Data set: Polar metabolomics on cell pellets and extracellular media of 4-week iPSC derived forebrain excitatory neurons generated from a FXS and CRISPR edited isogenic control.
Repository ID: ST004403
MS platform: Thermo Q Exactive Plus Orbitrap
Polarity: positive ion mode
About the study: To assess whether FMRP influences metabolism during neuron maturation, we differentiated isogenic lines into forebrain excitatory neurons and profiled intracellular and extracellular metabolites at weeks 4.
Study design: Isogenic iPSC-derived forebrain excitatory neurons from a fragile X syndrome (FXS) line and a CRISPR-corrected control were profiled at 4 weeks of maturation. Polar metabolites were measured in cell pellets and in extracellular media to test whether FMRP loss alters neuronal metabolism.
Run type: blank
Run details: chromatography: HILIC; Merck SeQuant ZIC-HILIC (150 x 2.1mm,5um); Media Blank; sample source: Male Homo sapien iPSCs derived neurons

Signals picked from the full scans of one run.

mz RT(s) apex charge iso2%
158.118 4 3.0e5 - -
322.910 10 3.7e4 - -
156.175 10 3.7e4 - -
175.087 10 3.1e4 - -
142.159 13 3.9e4 - -
848.768 13 3.8e4 - -
221.074 13 3.8e4 - -
210.149 15 3.7e4 - -
188.107 15 2.9e4 - -
280.121 16 3.2e5 - -
296.116 16 5.9e4 - -
150.128 16 4.0e4 - -
232.119 16 3.4e4 - -
256.263 16 2.9e4 - -
112.087 17 6.9e5 - -
161.092 17 4.8e4 - -
139.062 17 3.8e4 - -
232.181 17 2.6e4 - -
140.082 19 4.4e5 - -
214.144 19 1.1e5 - -
126.078 19 3.5e4 - -
196.133 19 3.5e4 - -
154.053 19 3.5e4 - -
179.082 19 3.3e4 - -
178.072 19 3.0e4 - -
194.129 19 2.9e4 - -
127.087 20 8.0e5 - -
124.051 20 4.8e4 - -
220.119 20 4.3e4 - -
246.149 20 4.0e4 - -
98.985 20 3.4e4 - -
130.106 22 4.9e4 - -
257.150 22 4.6e4 - -
194.093 22 3.3e4 - -
170.129 23 3.2e4 - -
130.154 25 1.3e5 - -
173.082 25 4.1e4 - -
171.077 25 4.0e4 - -
153.114 25 3.8e4 - -
111.075 25 3.4e4 - -
79.022 25 3.2e4 - -
230.139 25 3.1e4 - -
198.149 26 2.3e5 - -
130.166 26 7.2e4 - -
123.075 26 4.9e4 - -
256.059 26 4.3e4 - -
211.144 26 4.1e4 - -
141.085 26 3.1e4 - -
89.055 26 3.1e4 - -
117.091 26 3.0e4 - -
112.087 27 7.6e5 - -
118.087 27 7.5e5 - -
130.164 27 1.2e5 - -
340.394 27 4.4e4 - -
130.150 27 4.3e4 - -
204.124 27 3.6e4 - -
123.081 27 3.0e4 - -
207.018 27 3.0e4 - -
171.138 27 2.9e4 - -
74.080 29 5.0e4 - -
144.113 29 4.0e4 - -
126.077 29 3.9e4 - -
125.038 29 3.8e4 - -
176.082 29 3.7e4 - -
100.087 29 3.6e4 - -
200.165 29 3.6e4 - -
71.069 29 3.2e4 - -
210.149 29 2.8e4 - -
708.511 30 3.7e4 - -
151.112 30 3.0e4 - -
186.149 32 3.9e4 - -
245.150 32 2.9e4 - -
118.087 33 7.4e5 - -
149.096 33 3.8e4 - -
228.123 33 3.6e4 - -
94.046 33 3.5e4 - -
127.073 33 3.1e4 - -
242.284 33 2.9e4 - -
225.123 35 3.4e4 - -
179.118 35 3.3e4 - -
96.064 35 3.2e4 - -
103.132 35 2.6e4 - -
221.074 36 3.9e4 - -
168.066 36 2.7e4 - -
144.175 38 2.8e4 - -
392.288 38 2.6e4 - -
160.902 39 5.9e4 - -
197.103 39 3.4e4 - -
196.133 39 3.1e4 - -
272.186 40 2.9e4 - -
196.108 40 2.7e4 - -
118.087 42 7.2e5 - -
117.091 42 3.9e4 - -
111.044 42 3.1e4 - -
130.106 42 3.1e4 - -
209.165 42 3.0e4 - -
113.046 42 2.8e4 - -
112.087 43 6.5e5 - -
206.154 43 3.7e4 - -
664.457 43 3.6e4 - -
172.112 43 3.2e4 - -
192.088 43 2.9e4 - -
256.263 43 2.7e4 - -
213.233 45 6.0e4 - -
237.164 45 3.6e4 - -
200.201 45 3.0e4 - -
180.077 45 3.0e4 - -
209.129 45 2.8e4 - -
337.296 46 6.3e4 - -
268.104 46 4.0e4 - -
322.910 46 3.7e4 - -
194.154 46 3.3e4 - -
218.104 46 2.5e4 - -
376.306 48 3.7e4 - -
153.091 48 3.0e4 - -
229.119 48 2.5e4 - -
93.045 49 2.9e4 - -
188.107 49 2.6e4 - -
208.170 51 3.9e4 - -
137.107 51 3.9e4 - -
194.104 51 3.3e4 - -
170.154 51 2.8e4 - -
179.118 51 2.5e4 - -
438.379 52 3.2e4 - -
147.113 53 6.1e5 - -
340.394 53 4.0e4 - -
129.055 53 3.2e4 - -
176.082 53 2.9e4 - -
214.180 53 2.7e4 - -
848.768 53 2.3e4 - -
172.112 55 4.1e4 - -
215.103 55 3.1e4 - -
137.090 55 2.5e4 - -
182.118 56 3.9e4 - -
252.025 56 3.2e4 - -
283.165 56 2.9e4 - -
876.799 58 3.3e4 - -
193.095 58 2.7e4 - -
235.181 59 3.0e4 - -
209.190 59 2.8e4 - -
195.138 59 2.6e4 - -
312.362 59 2.5e4 - -
113.083 61 3.5e4 - -
121.084 61 3.2e4 - -
121.101 61 3.1e4 - -
141.085 61 2.8e4 - -
100.113 64 7.9e5 - -
224.114 64 5.4e4 - -
214.099 64 3.8e4 - -
258.243 64 3.8e4 - -
170.129 64 2.8e4 - -
241.180 64 2.8e4 - -
137.059 64 2.8e4 - -
151.062 64 2.5e4 - -
214.217 64 2.5e4 - -
103.132 64 2.4e4 - -
237.196 65 7.9e5 - -
125.091 65 4.7e4 - -
156.991 65 3.9e4 - -
173.165 65 3.8e4 - -
205.086 65 3.7e4 - -
172.146 65 2.9e4 - -
188.107 65 2.9e4 - -
254.175 65 2.9e4 - -
107.086 65 2.8e4 - -
112.087 66 7.4e5 - -
140.959 66 3.5e4 - -
232.181 66 3.3e4 - -
438.379 66 3.1e4 - -
83.050 66 3.0e4 - -
253.191 66 2.9e4 - -
211.108 66 2.8e4 - -
88.051 68 4.9e4 - -
95.025 68 4.1e4 - -
238.199 69 1.4e5 - -
846.291 69 3.0e4 - -
848.769 69 2.9e4 - -
250.892 69 2.9e4 - -
220.119 71 3.6e4 - -
394.353 71 3.1e4 - -
167.090 71 3.0e4 - -
141.085 71 2.6e4 - -
134.081 71 2.5e4 - -
144.113 72 3.4e4 - -
252.025 74 3.6e4 - -
189.123 74 2.7e4 - -
194.104 74 2.7e4 - -
93.045 74 2.3e4 - -
164.107 75 3.7e4 - -
200.165 75 3.3e4 - -
170.129 75 3.1e4 - -
199.217 77 1.8e5 - -
94.046 77 5.0e4 - -
132.081 77 3.0e4 - -
209.190 77 2.5e4 - -
239.212 77 2.5e4 - -
192.077 78 2.7e4 - -
173.137 78 2.6e4 - -
182.191 80 9.9e4 - -
200.201 80 3.4e4 - -
280.163 81 4.2e4 - -
87.045 81 4.0e4 - -
133.101 81 3.8e4 - -
238.180 81 3.5e4 - -
183.088 81 3.2e4 - -
112.087 82 7.4e5 - -
111.075 82 3.7e4 - -
244.933 82 3.6e4 - -
274.910 82 3.4e4 - -
311.269 82 3.4e4 - -
245.150 82 3.2e4 - -
291.243 82 2.9e4 - -
229.119 82 2.8e4 - -
76.040 82 2.5e4 - -
105.045 84 1.2e5 - -
772.273 84 3.1e4 - -
139.050 85 8.7e4 - -
306.072 85 4.6e4 - -
149.096 85 4.0e4 - -
168.066 85 3.2e4 - -
262.144 85 2.6e4 - -
203.184 85 2.6e4 - -
173.165 87 3.2e4 - -
100.087 87 2.9e4 - -
339.312 88 1.5e5 - -
105.045 88 9.6e4 - -
253.191 88 3.4e4 - -
172.146 88 3.1e4 - -
279.102 88 2.6e4 - -
112.062 88 2.2e4 - -
209.165 90 3.4e4 - -
134.081 90 2.9e4 - -
162.076 90 2.4e4 - -
304.899 90 2.2e4 - -
140.959 91 3.7e4 - -
252.159 91 3.5e4 - -
297.243 91 3.5e4 - -
211.144 91 2.8e4 - -
664.457 93 2.9e4 - -
256.263 93 2.7e4 - -
127.073 94 3.3e4 - -
192.077 94 2.9e4 - -
107.086 94 2.9e4 - -
154.073 95 3.6e4 - -
113.046 95 3.1e4 - -
240.181 95 2.5e4 - -
278.211 95 2.5e4 - -
146.165 97 4.2e4 - -
115.076 97 3.8e4 - -
89.060 97 3.6e4 - -
71.061 97 3.5e4 - -
175.090 97 2.6e4 - -
118.087 98 7.3e5 - -
214.099 98 4.1e4 - -
400.887 98 4.1e4 - -
210.149 100 3.3e4 - -
186.944 101 3.9e4 - -
160.902 101 3.7e4 - -
311.269 103 3.1e4 - -
362.023 103 2.9e4 - -
332.280 106 3.9e4 - -
211.108 106 2.7e4 - -
118.087 107 8.6e5 - -
146.118 107 1.1e5 - -
185.201 107 1.1e5 - -
105.111 107 5.7e4 - -
186.149 107 4.5e4 - -
214.253 107 4.3e4 - -
170.129 107 4.3e4 - -
126.075 107 3.9e4 - -
708.510 107 3.6e4 - -
238.180 107 3.6e4 - -
147.113 108 6.8e5 - -
211.181 108 2.1e5 1 -
120.102 108 1.0e5 - -
155.093 108 1.0e5 - -
232.119 108 6.0e4 - -
234.149 108 4.2e4 - -
174.149 108 3.5e4 - -
146.060 108 3.2e4 - -
138.086 108 3.2e4 - -
203.184 108 2.8e4 - -
95.061 110 6.9e5 - -
99.092 110 2.6e5 - -
162.103 110 1.5e5 - -
150.066 110 1.4e5 - -
131.082 110 1.1e5 - -
74.072 110 8.5e4 - -
135.092 110 5.5e4 - -
203.093 110 5.4e4 - -
176.082 110 5.3e4 - -
163.087 110 4.2e4 - -
158.093 110 3.9e4 - -
214.217 110 3.8e4 - -
822.753 110 3.4e4 - -
97.992 110 3.1e4 - -
132.121 111 1.4e5 - -
197.103 111 6.2e4 - -
81.070 111 4.0e4 - -
141.102 113 1.7e5 - -
144.077 113 1.2e5 - -
379.209 113 1.2e5 - -
484.788 113 1.1e5 - -
311.126 113 1.1e5 - -
96.081 113 9.1e4 - -
207.124 113 8.3e4 - -
71.061 113 5.1e4 - -
194.093 113 4.5e4 - -
140.082 114 8.8e5 1 -
137.082 114 5.3e5 - -
290.189 114 3.5e5 3 -
350.207 114 3.4e5 2 -
434.780 114 3.0e5 2 -
138.103 114 2.8e5 - -
87.092 114 2.1e5 - -
177.114 114 2.0e5 - -
102.067 114 1.9e5 - -
164.082 114 1.8e5 - -
99.075 114 1.4e5 - -
182.093 114 9.8e4 - -
113.091 114 8.7e4 - -
112.095 114 7.0e4 - -
428.276 114 6.5e4 - -
133.076 114 5.4e4 - -
152.093 114 4.8e4 - -
628.195 116 4.9e5 1 43
702.213 116 4.5e5 1 42
776.233 116 3.5e5 1 55
850.251 116 2.4e5 1 58
445.120 116 1.9e5 - -
925.270 116 1.3e5 1 -
178.098 116 1.1e5 - -
554.176 117 4.8e5 1 33
371.101 117 4.3e5 1 19
322.194 117 2.9e5 2 -
84.056 117 2.3e5 - -
449.149 117 2.2e5 - -
463.131 117 2.1e5 - -
96.056 117 1.6e5 - -
190.072 117 1.4e5 - -
480.157 117 1.2e5 - -
139.050 117 1.1e5 - -
355.070 117 7.2e4 - -
300.199 118 6.6e5 2 -
466.176 118 5.2e5 - -
163.098 118 4.6e5 - -
473.327 118 4.0e5 2 -
87.056 118 3.1e5 - -
145.097 118 3.0e5 - -
223.064 118 2.9e5 - -
166.098 118 2.9e5 - -
167.093 118 2.5e5 - -
98.097 118 2.5e5 - -
139.098 118 2.4e5 - -
164.093 118 2.3e5 - -
134.071 118 2.3e5 - -
495.842 118 2.3e5 - -
297.083 118 2.2e5 - -
539.366 118 2.2e5 - -
123.092 118 2.0e5 - -
384.772 118 1.8e5 - -
474.233 118 1.8e5 - -
391.284 118 1.8e5 - -
181.108 118 1.7e5 - -
135.067 118 1.7e5 - -
165.114 118 1.7e5 - -
256.850 118 1.5e5 - -
99.067 118 1.5e5 - -
168.077 118 1.4e5 - -
924.270 118 1.4e5 - -
165.077 118 1.4e5 - -
202.109 118 1.3e5 - -
205.108 118 1.1e5 - -
141.077 118 1.1e5 - -
115.123 118 1.0e5 - -
180.113 118 1.0e5 - -
116.082 118 8.4e4 - -
187.098 118 8.1e4 - -
840.568 120 7.3e5 1 15
400.305 120 6.4e5 - -
421.317 120 5.8e5 - -
416.228 120 4.7e5 - -
113.060 120 4.7e5 - -
884.594 120 4.6e5 - -
460.270 120 4.5e5 - -
517.354 120 3.2e5 2 -
451.164 120 2.3e5 - -
396.332 120 2.0e5 - -
561.380 120 1.9e5 - -
75.056 120 1.8e5 - -
73.829 120 1.6e5 - -
117.066 120 1.5e5 - -
605.406 120 1.4e5 - -
78.721 120 1.2e5 - -
372.202 120 1.2e5 - -
82.066 120 1.0e5 - -
929.623 120 1.0e5 - -
189.114 120 1.0e5 - -
218.104 120 7.5e4 - -
430.203 121 8.6e5 1 -
